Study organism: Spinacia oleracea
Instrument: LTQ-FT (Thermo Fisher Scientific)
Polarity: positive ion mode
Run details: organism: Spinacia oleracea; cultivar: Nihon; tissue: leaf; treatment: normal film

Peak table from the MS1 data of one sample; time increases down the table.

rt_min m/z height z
7.34 342.140 4.1e4 -
7.34 614.298 3.5e4 -
7.40 460.203 1.3e5 1
7.52 360.150 5.4e4 -
7.52 235.181 4.8e4 1
7.96 235.181 5.1e4 1
8.28 308.091 3.7e4 -
8.38 235.181 4.8e4 1
8.50 235.181 5.0e4 1
8.85 235.181 4.4e4 -
9.07 235.181 4.9e4 -
9.29 235.181 4.7e4 1
9.54 235.181 5.1e4 1
9.89 811.419 6.4e4 -
9.98 235.181 5.0e4 1
10.36 348.071 2.6e5 1
10.43 308.091 2.1e5 1
10.43 235.181 5.1e4 1
10.49 613.160 4.2e4 1
10.51 307.084 1.3e5 2
10.51 330.119 4.6e4 -
10.54 332.562 3.3e4 -
10.57 664.118 7.0e4 1
10.61 403.097 5.4e4 2
10.64 499.111 4.5e4 2
10.64 595.125 3.5e4 2
10.64 691.138 3.2e4 2
10.73 423.018 3.1e4 -
10.73 230.990 3.0e4 1
10.90 235.181 4.1e4 -
11.06 235.180 4.4e4 1
11.22 235.181 4.6e4 -
11.69 235.181 4.8e4 -
11.96 235.181 4.2e4 1
12.02 278.573 6.8e4 2
12.13 613.160 8.9e5 1
12.13 332.134 7.0e4 -
12.13 403.097 6.8e4 -
12.16 307.083 1.8e6 1
12.16 307.585 3.3e5 -
12.16 308.081 1.5e5 2
12.16 153.542 6.9e4 -
12.16 235.181 5.7e4 -
12.16 614.311 3.4e4 -
12.16 691.094 3.3e4 -
12.16 552.879 3.1e4 -
12.21 330.060 9.8e4 -
12.42 245.077 8.1e4 -
12.42 286.104 3.4e4 1
12.45 346.055 5.5e4 -
12.48 398.202 3.2e4 -
12.51 691.082 3.5e4 -
12.51 321.166 3.5e4 -
12.51 614.298 3.1e4 -
12.51 173.128 3.0e4 -
12.55 348.071 4.1e4 -
12.61 235.181 5.4e4 1
12.67 182.081 4.3e4 1
12.70 182.081 4.7e4 1
12.72 235.181 5.9e4 1
12.90 614.279 3.4e4 -
12.90 691.062 3.3e4 -
12.90 173.129 3.1e4 -
12.93 268.104 8.3e5 1
12.93 691.041 3.7e4 -
13.05 235.181 5.9e4 -
13.27 284.099 1.4e5 1
13.42 323.070 4.2e4 -
13.45 235.181 5.7e4 1
13.55 235.181 6.0e4 -
13.61 655.171 4.2e4 1
13.93 235.181 6.5e4 1
13.99 731.467 4.1e4 3
13.99 626.972 3.5e4 -
13.99 731.300 3.4e4 3
14.02 627.115 3.8e4 -
14.02 334.161 3.8e4 -
14.28 235.181 7.0e4 1
14.28 648.175 3.3e4 -
14.54 235.181 7.6e4 1
14.60 235.180 6.4e4 -
14.82 235.181 7.8e4 -
14.82 582.277 3.7e4 -
14.82 402.197 3.6e4 -
14.85 198.113 3.6e4 -
15.01 235.181 7.6e4 -
15.10 235.181 7.5e4 1
15.10 359.155 4.1e4 2
15.19 207.113 5.8e4 -
15.19 166.086 4.8e4 -
15.22 166.086 7.2e4 -
15.37 651.253 3.3e4 -
15.37 651.453 3.3e4 -
15.47 384.115 4.9e4 -
15.56 235.181 9.1e4 -
15.75 235.181 8.1e4 1
15.91 729.210 3.0e4 1
15.94 235.181 7.5e4 1
16.22 235.181 8.9e4 -
16.22 434.725 3.6e4 2
16.35 281.160 4.8e4 -
16.57 394.165 4.9e4 -
16.60 235.181 1.0e5 1
16.60 645.251 4.5e4 -
16.79 235.181 9.0e4 -
16.91 465.202 7.8e4 1
16.99 298.097 3.8e4 -
17.02 346.161 5.0e4 3
17.08 517.229 5.5e4 1
17.27 540.613 3.3e4 -
17.45 965.280 8.6e4 1
17.52 298.463 1.0e5 3
17.52 447.190 3.2e4 2
17.54 307.806 2.5e5 3
17.54 461.206 4.5e4 2
17.62 1062.471 3.9e4 2
17.66 205.097 1.4e5 1
17.66 246.124 3.6e4 -
17.68 205.097 8.7e4 1
17.71 633.517 2.8e5 -
17.71 633.717 2.6e5 -
17.71 633.918 1.7e5 -
17.71 633.316 1.4e5 1
17.71 634.118 6.6e4 -
17.74 791.644 3.8e4 2
17.96 774.243 4.4e4 -
17.99 235.181 1.1e5 1
17.99 791.295 3.7e4 2
18.02 791.545 3.6e4 -
18.11 657.167 8.3e4 -
18.23 235.181 1.0e5 -
18.30 235.181 1.2e5 -
18.30 833.237 1.0e5 1
18.56 340.829 1.2e6 3
18.56 331.485 5.1e5 3
18.56 510.740 1.9e5 2
18.56 496.725 1.3e5 2
18.56 170.414 4.6e4 -
18.56 345.161 4.0e4 1
18.56 811.920 3.7e4 -
18.64 408.180 3.2e5 1
18.64 965.280 4.3e4 1
18.64 951.263 3.7e4 1
18.67 235.180 1.2e5 -
18.67 607.204 3.9e4 1
18.72 699.858 3.7e4 -
18.72 691.066 3.7e4 -
18.75 349.585 7.0e4 3
18.75 1048.893 5.3e4 -
18.75 552.879 5.3e4 -
18.75 349.807 4.8e4 -
18.75 502.616 4.3e4 -
18.75 524.373 4.1e4 3
18.75 524.540 4.0e4 -
18.75 524.859 3.9e4 -
18.75 787.044 3.6e4 -
18.75 1382.137 3.6e4 -
18.75 1049.220 3.4e4 -
18.78 1048.388 1.9e6 3
18.78 524.358 1.4e5 3
18.78 524.526 1.3e5 -
18.78 349.696 6.7e4 -
18.78 524.191 5.3e4 -
18.78 1157.089 4.7e4 3
18.78 691.078 4.4e4 -
18.78 614.295 4.0e4 -
18.78 349.474 3.6e4 -
18.78 789.801 3.3e4 -
18.78 552.865 3.2e4 -
18.81 691.058 3.1e4 -
18.89 408.180 2.4e5 1
18.95 819.221 3.3e4 1
19.01 1029.381 5.1e4 3
19.13 1118.726 3.2e4 -
19.16 614.857 3.2e4 2
19.19 235.181 1.2e5 -
19.25 235.181 1.1e5 1
19.25 691.090 3.0e4 -
19.27 1043.057 1.0e6 3
19.27 521.859 8.6e4 -
19.27 521.692 8.0e4 3
19.27 614.280 3.6e4 -
19.27 521.525 3.4e4 -
19.27 347.808 3.3e4 -
19.33 565.250 6.4e4 1
19.33 965.281 4.8e4 -
19.36 1081.396 3.9e4 3
19.39 1127.312 2.9e5 1
19.43 563.235 6.1e4 1
19.46 1118.727 3.5e4 1
19.52 458.166 3.1e4 1
19.55 521.203 3.1e4 -
19.67 1001.374 2.6e5 3
19.70 469.192 1.2e5 1
19.70 759.200 4.9e4 1
19.76 1019.381 1.0e5 3
19.80 963.361 7.9e4 3
19.83 394.604 2.5e5 -
19.83 395.106 5.7e4 -
19.83 789.239 5.6e4 -
19.83 263.073 3.9e4 -
19.86 789.209 6.6e6 1
19.86 982.368 8.9e5 3
19.86 263.076 1.4e5 3
19.86 1245.104 1.2e5 3
19.86 1473.051 9.9e4 2
19.86 394.612 7.4e4 -
19.86 614.259 5.2e4 -
19.86 691.040 5.1e4 -
19.86 789.757 4.6e4 -
19.86 657.169 4.6e4 1
19.86 552.837 4.6e4 -
19.86 921.377 3.5e4 -
19.86 1105.642 3.1e4 -
19.89 491.348 6.0e4 3
19.89 491.181 3.4e4 3
19.92 981.700 5.1e4 3
19.95 500.352 7.6e4 3
19.95 614.283 5.1e4 -
19.95 691.066 5.1e4 -
19.95 552.856 4.8e4 -
19.95 789.786 4.6e4 -
19.95 1263.446 4.0e4 3
19.95 394.902 3.6e4 -
19.98 1000.374 1.2e6 3
19.98 500.184 4.8e4 3
19.98 691.052 4.2e4 -
19.98 614.270 3.9e4 -
19.98 609.043 3.8e4 -
19.98 552.846 3.5e4 -
19.98 1006.049 3.4e4 3
19.98 461.166 3.2e4 -
20.01 1127.313 3.0e4 -
20.04 235.181 1.4e5 -
20.04 995.270 1.3e5 1
20.11 387.202 6.4e4 -
20.14 1141.328 2.4e5 1
20.17 706.729 1.0e5 -
20.17 777.100 1.0e5 -
20.17 777.200 9.6e4 -
20.17 777.000 8.6e4 -
20.17 647.835 8.0e4 -
20.17 706.273 3.8e4 -
20.17 971.124 3.7e4 -
20.17 648.169 3.2e4 1
20.20 706.547 1.0e5 -
20.20 647.752 1.0e5 -
20.20 777.301 1.0e5 -
20.20 706.638 1.0e5 -
20.20 863.333 7.5e4 -
20.20 706.364 6.7e4 -
20.20 647.668 6.1e4 3
20.20 647.584 5.3e4 3
20.20 863.221 4.6e4 3
20.20 863.111 4.6e4 3
20.20 776.900 4.2e4 2
20.20 863.666 4.1e4 -
20.20 706.911 3.9e4 1
20.20 971.252 3.5e4 -
20.20 597.847 3.4e4 -
20.23 706.455 9.3e4 -
20.23 706.820 5.3e4 -
20.23 648.085 3.1e4 -
20.23 777.502 3.0e4 -
20.29 580.261 5.2e4 1
20.32 563.234 3.6e5 1
20.32 647.919 3.1e4 -
20.35 1009.285 4.7e4 1
20.42 649.248 4.4e4 -
20.42 1019.813 3.4e4 -
20.45 714.473 1.8e5 -
20.45 649.522 1.7e5 -
20.45 714.573 1.3e5 -
20.45 649.430 1.3e5 -
20.45 906.384 6.3e4 2
20.45 595.479 5.6e4 -
20.45 906.633 5.3e4 2
20.45 649.795 5.2e4 -
20.45 893.089 5.1e4 -
20.45 793.302 5.0e4 -
20.45 1020.101 4.6e4 -
20.45 714.874 4.3e4 1
20.45 595.395 4.0e4 -
20.45 649.886 3.7e4 1
20.45 540.614 3.7e4 -
20.45 595.311 3.2e4 3
20.48 793.636 2.3e5 -
20.48 714.373 2.2e5 -
20.48 714.273 2.1e5 -
20.48 810.918 2.0e5 -
20.48 649.613 1.5e5 -
20.48 714.173 1.4e5 2
20.48 649.339 1.1e5 -
20.48 793.859 1.0e5 -
20.48 649.704 9.8e4 -
20.48 503.250 7.7e4 1
20.48 892.465 6.5e4 2
20.48 595.562 4.9e4 -
20.48 1019.958 4.3e4 -
20.51 793.524 1.6e5 -
20.51 793.413 1.2e5 3
20.51 892.591 1.2e5 -
20.51 892.716 1.1e5 -
20.51 811.419 8.6e4 1
20.51 714.072 7.7e4 -
20.51 892.340 7.2e4 2
20.51 793.970 7.1e4 -
20.51 1020.244 5.4e4 -
20.51 714.774 5.2e4 1
20.51 595.228 3.1e4 3
20.54 1171.339 5.2e4 1
20.60 696.309 3.2e4 -
20.63 773.216 4.3e5 1
20.73 431.192 6.9e4 1
20.73 610.273 3.4e4 -
20.76 803.224 1.1e7 1
20.76 267.748 3.4e5 -
20.76 401.612 3.0e5 2
20.76 235.181 1.6e5 -
20.76 401.620 1.5e5 -
20.76 671.184 1.1e5 1
20.76 402.122 3.4e4 -
20.76 691.081 3.4e4 -
20.79 1459.393 8.6e4 1
20.82 657.167 3.3e6 1
20.82 328.583 1.1e5 -
20.82 1313.333 9.5e4 -
20.82 691.066 3.2e4 -
20.88 593.245 9.8e4 1
20.88 608.207 3.3e4 -
20.92 982.000 4.0e4 -
20.92 982.189 3.4e4 -
20.95 1047.405 5.3e4 1
20.95 685.162 4.8e4 -
20.95 1122.219 3.7e4 -
20.95 1141.329 3.3e4 1
20.98 1009.284 4.4e5 1
20.98 569.322 6.2e4 2
20.98 1122.289 3.9e4 -
21.08 607.203 1.7e5 1
21.08 642.241 4.2e4 1
21.11 751.246 2.0e5 1
21.14 651.251 8.1e4 1
21.14 633.240 6.3e4 1
21.14 668.278 3.3e4 1
21.21 467.159 3.3e4 1
21.30 681.261 1.3e5 1
21.30 698.288 3.1e4 1
21.33 519.208 5.1e4 1
21.33 412.218 3.1e4 -
21.39 935.246 6.9e5 1
21.39 467.622 3.4e4 2
21.55 965.258 4.0e5 1
21.65 633.240 6.4e4 1
21.65 403.216 5.8e4 2
21.69 935.245 1.2e6 1
21.69 451.218 1.1e5 1
21.69 467.622 6.8e4 2
21.69 468.245 5.2e4 1
21.69 289.165 4.5e4 -
21.72 649.235 4.2e4 1
21.72 1201.387 3.7e4 -
21.76 235.181 1.4e5 -
21.76 627.157 7.6e4 1
21.79 425.093 3.8e4 -
21.82 525.182 9.2e4 1
21.82 542.209 5.6e4 -
21.85 641.173 3.6e4 -
21.95 965.257 1.9e6 1
21.95 482.627 1.1e5 2
21.98 837.248 1.1e5 1
22.01 671.182 5.7e6 1
22.01 335.591 1.9e5 -
22.01 969.431 1.7e5 2
22.01 969.180 1.6e5 2
22.01 223.732 1.4e5 -
22.01 1341.365 1.4e5 1
22.01 968.931 7.1e4 -
22.01 335.596 7.0e4 2
22.01 1136.976 3.6e4 -
22.01 336.092 3.5e4 -
22.07 593.246 5.9e4 -
22.07 295.093 5.3e4 -
22.07 1319.417 4.4e4 1
22.10 649.235 7.3e5 1
22.10 666.262 1.6e5 1
22.10 958.679 1.6e5 1
22.10 958.429 1.1e5 2
22.10 959.180 8.4e4 -
22.10 958.176 6.4e4 -
22.10 473.203 4.6e4 -
22.13 1029.096 3.4e4 2
22.17 936.918 9.0e4 2
22.17 937.168 8.1e4 2
22.17 936.668 4.0e4 -
22.20 1118.727 4.9e4 1
22.23 609.282 2.9e5 -
22.23 926.417 1.1e5 2
22.23 926.167 1.1e5 2
22.23 925.916 5.7e4 -
